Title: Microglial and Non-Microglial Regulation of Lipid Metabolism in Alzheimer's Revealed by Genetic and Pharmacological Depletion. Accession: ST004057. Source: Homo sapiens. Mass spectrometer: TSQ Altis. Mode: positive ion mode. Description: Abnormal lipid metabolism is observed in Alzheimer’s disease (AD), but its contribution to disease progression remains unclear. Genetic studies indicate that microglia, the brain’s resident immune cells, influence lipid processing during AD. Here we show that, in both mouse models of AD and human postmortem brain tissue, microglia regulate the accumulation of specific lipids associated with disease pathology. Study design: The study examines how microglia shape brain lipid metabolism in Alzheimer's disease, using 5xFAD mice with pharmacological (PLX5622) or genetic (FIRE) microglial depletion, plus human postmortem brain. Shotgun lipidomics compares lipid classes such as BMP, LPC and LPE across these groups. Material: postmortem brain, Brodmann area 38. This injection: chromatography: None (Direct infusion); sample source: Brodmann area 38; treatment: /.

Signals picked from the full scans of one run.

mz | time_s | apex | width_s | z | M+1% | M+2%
684.2 | 402 | 7.6e5 | 10 | - | - | -
730.5 | 402 | 7.1e5 | 63 | - | - | -
753.8 | 402 | 5.7e5 | 10 | - | - | -
877.9 | 402 | 4.1e5 | 6 | - | - | -
631.8 | 402 | 6.9e5 | 6 | - | - | -
748.7 | 402 | 6.2e5 | 9 | - | - | -
635.7 | 402 | 6.2e5 | 15 | - | - | -
743.9 | 402 | 4.5e5 | 6 | - | - | -
665.1 | 403 | 8.9e5 | 34 | - | - | -
651.2 | 403 | 7.7e5 | 5 | - | - | -
639.3 | 403 | 5.2e5 | 10 | - | - | -
728.2 | 403 | 4.8e5 | 15 | - | - | -
685.7 | 403 | 4.8e5 | 14 | - | - | -
614.5 | 403 | 4.7e5 | 7 | - | - | -
714.8 | 403 | 4.1e5 | 7 | - | - | -
774.2 | 404 | 9.9e5 | 7 | - | - | -
753.2 | 404 | 8.9e5 | 9 | - | - | -
657.5 | 404 | 6.0e5 | 15 | - | - | -
824.3 | 404 | 5.1e5 | 15 | - | - | -
609.3 | 405 | 1.2e6 | 12 | - | - | -
608.4 | 405 | 6.9e5 | 11 | - | - | -
864.3 | 405 | 5.9e5 | 3 | - | - | -
724.6 | 406 | 1.4e6 | 9 | - | - | -
913.9 | 406 | 6.0e5 | 28 | - | - | -
654.8 | 406 | 5.9e5 | 10 | - | - | -
653.6 | 406 | 8.3e5 | 10 | - | - | -
691.1 | 406 | 5.8e5 | 7 | - | - | -
733.5 | 407 | 7.5e5 | 22 | - | - | -
840.3 | 407 | 6.8e5 | 10 | - | - | -
600.8 | 407 | 4.2e5 | 6 | - | - | -
607.2 | 408 | 5.7e5 | 4 | - | - | -
894.9 | 408 | 5.6e5 | 6 | - | - | -
827.9 | 408 | 4.5e5 | 13 | - | - | -
684.6 | 409 | 7.5e5 | 9 | - | - | -
639.8 | 409 | 5.7e5 | 14 | - | - | -
666.1 | 409 | 4.9e5 | 16 | - | - | -
650.8 | 409 | 4.5e5 | 6 | - | - | -
702.2 | 410 | 4.8e5 | 14 | - | - | -
897.7 | 410 | 4.3e5 | 80 | - | - | -
762.1 | 410 | 7.7e5 | 6 | - | - | -
743.1 | 410 | 5.7e5 | 6 | - | - | -
609.6 | 410 | 5.7e5 | 6 | - | - | -
605.6 | 410 | 4.5e5 | 15 | - | - | -
614.8 | 410 | 4.4e5 | 7 | - | - | -
622.3 | 411 | 5.6e5 | 22 | - | - | -
910.7 | 411 | 4.9e5 | 46 | - | - | -
694.6 | 412 | 1.1e6 | 5 | - | - | -
735.9 | 413 | 7.8e5 | 10 | - | - | -
779.3 | 413 | 7.4e5 | 10 | - | - | -
698.8 | 413 | 6.9e5 | 9 | - | - | -
693.3 | 413 | 5.5e5 | 8 | - | - | -
890.7 | 413 | 4.8e5 | 21 | - | - | -
820.6 | 414 | 7.8e5 | 26 | - | - | -
780.3 | 414 | 7.0e5 | 4 | - | - | -
749.1 | 414 | 4.4e5 | 8 | - | - | -
655.6 | 414 | 4.3e5 | 4 | - | - | -
718.0 | 414 | 4.2e5 | 6 | - | - | -
758.3 | 415 | 1.0e6 | 6 | - | - | -
855.5 | 415 | 7.2e5 | 15 | - | - | -
627.6 | 417 | 4.1e5 | 14 | - | - | -
